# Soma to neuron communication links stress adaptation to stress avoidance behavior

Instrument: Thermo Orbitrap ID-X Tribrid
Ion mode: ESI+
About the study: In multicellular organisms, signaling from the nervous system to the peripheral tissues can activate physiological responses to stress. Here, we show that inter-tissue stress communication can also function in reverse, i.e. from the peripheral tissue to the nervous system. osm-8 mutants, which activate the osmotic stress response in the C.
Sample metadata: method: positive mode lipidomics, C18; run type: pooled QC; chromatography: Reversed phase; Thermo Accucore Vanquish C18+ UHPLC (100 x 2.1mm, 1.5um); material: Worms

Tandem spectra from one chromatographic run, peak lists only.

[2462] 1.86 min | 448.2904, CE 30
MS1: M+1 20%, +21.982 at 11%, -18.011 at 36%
88.1120 100
97.0646 40
208.9829 24
290.8885 31

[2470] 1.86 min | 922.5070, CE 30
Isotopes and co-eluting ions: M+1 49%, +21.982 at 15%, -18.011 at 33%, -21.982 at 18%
101.4201 2
104.1068 3
106.7590 2
184.0730 100
185.0769 3

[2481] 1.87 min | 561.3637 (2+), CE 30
123.1165 32
140.1431 22
166.1595 11
171.1265 8
202.1072 29
216.1228 51
217.1247 7
284.1858 12
298.2006 28
312.7144 60
313.2148 18
325.7235 12
341.2442 23
353.7537 12
354.2572 6
432.7832 8
433.2885 6
454.3040 26
454.8059 14
485.2844 15
495.3442 21
495.8466 9
499.2999 9
541.3480 17
561.3640 100
699.4093 9
824.5262 31
825.5349 10

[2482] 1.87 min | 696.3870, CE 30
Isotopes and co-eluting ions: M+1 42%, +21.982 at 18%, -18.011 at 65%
86.0965 5
98.0282 2
184.0525 5
184.0732 100
217.2273 2
394.1806 2
413.2736 3
437.8521 3
458.9048 3
696.3846 3

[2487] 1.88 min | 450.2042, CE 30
71.0870 37
88.1120 100
88.8740 35
97.0648 52
119.0851 56
189.8571 36
310.8723 34

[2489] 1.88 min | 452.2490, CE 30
61.9681 74
88.1120 100
144.2416 74
199.7452 81
209.5174 76
211.8696 78

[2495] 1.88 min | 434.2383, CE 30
74.0962 41
88.1118 53
97.0647 47
119.0855 100
120.0886 39

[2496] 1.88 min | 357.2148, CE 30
72.9887 45
88.1120 78
123.1175 100
216.1232 87
217.1270 52
237.9527 55

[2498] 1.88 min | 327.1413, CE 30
123.0807 100
185.2359 79
230.0961 98

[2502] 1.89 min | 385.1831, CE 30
97.0648 100
109.0647 69
114.0570 69

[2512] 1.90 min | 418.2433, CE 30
53.0842 58
88.1118 100
90.1114 52
133.0994 51
276.0273 58
367.6557 55

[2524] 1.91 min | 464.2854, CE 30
73.2436 68
184.0734 82
284.6779 81
331.3101 72
356.7425 100

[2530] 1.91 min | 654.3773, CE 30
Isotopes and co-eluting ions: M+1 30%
76.0926 3
91.1926 3
91.5404 3
94.5040 3
121.6034 3
184.0731 100
200.6216 4
491.5840 4

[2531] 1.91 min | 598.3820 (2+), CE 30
126.2207 25
166.2168 24
184.9751 24
240.7615 27
246.1323 56
598.3814 100
872.4407 28
1012.6158 32

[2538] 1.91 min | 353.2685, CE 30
84.0806 82
88.1124 84
123.1163 88
137.1339 83
181.1231 100
326.8628 87

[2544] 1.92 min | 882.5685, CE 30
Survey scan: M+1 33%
98.0644 4
125.0011 4
166.1586 6
184.0734 100
184.1698 17
216.1239 11
285.1810 6
298.2018 14
353.8265 4
385.2694 4
400.0925 3
467.3496 5
499.3011 12
581.3804 5
668.4476 5
733.7526 4
882.5683 53

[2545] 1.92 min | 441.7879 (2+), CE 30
123.1172 39
187.0975 26
204.4209 25
216.1223 33
241.0169 22
242.3875 25
284.6839 25
334.7276 100
335.2303 36
441.7872 60
652.2640 27

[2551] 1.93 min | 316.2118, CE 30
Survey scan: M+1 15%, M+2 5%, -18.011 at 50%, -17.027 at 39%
92.0083 25
102.0913 72
109.0491 24
111.0440 62
113.0596 35
123.1179 30
216.1247 50
268.7867 25
316.2137 100

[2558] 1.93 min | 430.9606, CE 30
58.0652 57
59.0606 45
81.0699 33
88.1120 96
102.0912 48
116.1023 33
117.9577 39
123.1170 67
140.1436 42
184.1322 40
202.1073 100
312.7177 66
335.2311 38
341.2428 35
430.9620 63

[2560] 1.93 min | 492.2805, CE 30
88.1119 83
97.0647 51
123.1167 100
139.8245 44
184.0722 47
202.1076 59
284.6841 55
363.1753 62
460.1671 44

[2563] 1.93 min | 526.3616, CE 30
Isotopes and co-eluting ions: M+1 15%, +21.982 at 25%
89.0597 58
102.0912 70
123.1162 34
133.0859 66
184.1696 37
331.8616 22
334.7283 39
375.7681 59
376.2668 32
476.3175 43
476.8205 28
526.3626 100

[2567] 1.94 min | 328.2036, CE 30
62.0687 10
69.0740 11
174.0317 35
178.7896 11
230.0932 100

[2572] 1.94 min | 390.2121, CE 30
59.4663 53
59.7956 55
88.1121 100
100.8389 58
101.0599 58
114.1669 54
124.3837 61
133.5136 65
159.2892 60
184.3905 65
197.9538 59

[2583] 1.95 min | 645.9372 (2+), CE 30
140.1438 15
166.1600 6
184.0733 23
184.1701 13
202.1074 9
284.1856 5
334.7288 11
341.2428 18
375.7686 15
385.2660 6
423.3255 8
454.3062 7
476.3135 19
476.8143 8
485.2845 8
495.3424 12
495.8482 9
517.3593 11
517.8590 7
567.3603 8
595.8986 13
624.4264 7
645.9362 100
768.4712 7
868.5557 18
869.5587 7
926.2685 5
1107.6974 7

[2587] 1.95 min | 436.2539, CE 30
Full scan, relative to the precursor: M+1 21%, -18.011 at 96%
53.0830 55
56.5867 51
88.1125 50
99.0439 100
133.7303 47
134.4459 50
136.4319 52
142.3721 47
148.3023 54
366.4860 56

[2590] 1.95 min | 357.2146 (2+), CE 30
88.1120 14
99.0438 10
102.5531 8
115.0394 9
123.1168 57
143.0939 43
159.0654 22
184.1326 9
202.1077 21
203.0870 7
209.0778 11
216.1228 100
217.1272 9
250.1540 83
250.6561 31
363.0602 8
364.3115 8
367.8078 7
416.2279 27

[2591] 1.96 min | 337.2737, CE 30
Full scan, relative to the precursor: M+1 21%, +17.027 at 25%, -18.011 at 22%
71.9198 61
123.1167 58
319.2649 57
337.2756 100

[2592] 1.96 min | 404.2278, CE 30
66.0188 38
88.1120 100
94.8549 48
257.9426 47
327.9508 49
368.8341 43

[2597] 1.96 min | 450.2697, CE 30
52.8328 50
59.0226 48
64.4487 41
88.1119 100
116.6663 50
168.2334 45
346.7891 43

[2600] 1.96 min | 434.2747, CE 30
74.0959 61
88.1123 99
97.0647 58
119.0852 100
160.1937 50
220.1686 98

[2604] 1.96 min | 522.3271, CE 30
69.1844 32
88.1124 57
98.3971 33
479.2178 100

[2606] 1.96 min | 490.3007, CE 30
88.1121 93
104.1071 100
123.0798 51
405.3579 47
426.9477 38
431.2187 99

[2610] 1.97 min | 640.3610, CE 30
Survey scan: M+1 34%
86.0962 3
184.0731 100

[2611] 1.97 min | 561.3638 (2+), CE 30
123.1172 27
140.1440 21
166.1594 16
171.1255 11
202.1061 35
216.1227 50
258.1712 7
284.1875 8
298.2015 30
312.7152 48
313.2183 16
325.7223 7
341.2442 21
353.7543 18
423.3224 10
432.7815 8
454.3027 17
454.8086 8
485.2890 15
495.3432 18
495.8461 12
499.3004 9
541.3492 14
561.3636 100
567.3583 8
699.4040 9
824.5273 30
825.5267 7

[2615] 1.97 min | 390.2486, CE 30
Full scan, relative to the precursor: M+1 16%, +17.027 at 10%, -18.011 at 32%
88.1124 100
149.0234 50
216.2229 41
263.2699 49

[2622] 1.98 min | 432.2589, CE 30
88.1119 45
119.0856 100
135.0805 31
304.1145 11

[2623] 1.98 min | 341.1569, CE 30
97.0649 73
109.1008 80
113.9451 86
197.1555 79
202.0791 74
218.8379 75
279.2389 68
341.1535 100

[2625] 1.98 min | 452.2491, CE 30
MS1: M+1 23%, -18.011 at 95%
60.7273 57
88.1122 100
146.3702 60
166.7036 49

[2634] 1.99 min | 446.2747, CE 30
88.1121 100
108.0799 34
114.0751 34
149.0415 31
251.2155 34
252.1456 34
413.7327 36

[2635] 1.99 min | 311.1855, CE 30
58.0053 53
109.0650 68
123.0802 100
123.1172 72

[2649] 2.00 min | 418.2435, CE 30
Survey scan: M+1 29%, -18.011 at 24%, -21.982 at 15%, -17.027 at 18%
56.5996 60
58.5279 66
88.1121 100
115.3108 70
119.7294 64
128.0373 61
141.3338 63
181.4093 71

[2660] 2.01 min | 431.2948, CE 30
66.0757 38
88.1118 47
102.0919 38
119.0853 58
123.1167 100
140.1427 40
202.1070 80
212.1650 55
267.8369 37
312.7145 65
345.3447 38

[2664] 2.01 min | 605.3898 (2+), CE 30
184.0733 100
208.1768 32
216.1246 83
260.1497 35
329.3948 31
351.7951 31
498.3252 68
567.3608 35
810.5450 30
912.5577 42
1026.6018 50
1027.6133 56

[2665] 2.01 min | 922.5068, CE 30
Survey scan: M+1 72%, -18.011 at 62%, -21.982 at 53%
171.7905 2
184.0522 4
184.0732 100
374.7038 2

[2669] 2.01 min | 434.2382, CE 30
59.0601 50
74.0963 60
88.1120 75
99.0440 100
101.0604 63
119.0854 88
240.2991 52

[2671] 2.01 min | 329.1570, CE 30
111.9430 55
126.7878 49
145.4192 53
230.0946 80
231.0975 100

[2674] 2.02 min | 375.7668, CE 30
88.1122 54
97.0645 50
99.0436 70
102.0916 37
113.0593 69
252.9889 33
256.2364 36
325.1147 31
334.7288 100

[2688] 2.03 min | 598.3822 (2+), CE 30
134.9511 15
202.1087 22
214.7039 14
246.1338 52
328.2114 17
375.7679 23
476.3235 18
476.8246 28
598.3826 100
811.7974 15
1012.5966 26

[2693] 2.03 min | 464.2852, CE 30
56.4033 16
64.6146 17
101.0593 23
124.8901 17
201.6023 19
305.5948 18
323.2582 100

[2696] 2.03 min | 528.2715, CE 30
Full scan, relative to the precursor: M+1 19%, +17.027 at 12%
88.1121 31
89.0594 73
103.0388 100
104.1074 48
131.0851 49
133.0862 74
157.0502 41
206.1643 37
387.2532 50
469.2321 28

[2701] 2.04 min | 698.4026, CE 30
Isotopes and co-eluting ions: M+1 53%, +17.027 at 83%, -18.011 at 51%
86.0962 5
184.0419 4
184.0731 100
293.9611 2
299.0114 2
333.9116 3
499.5314 3
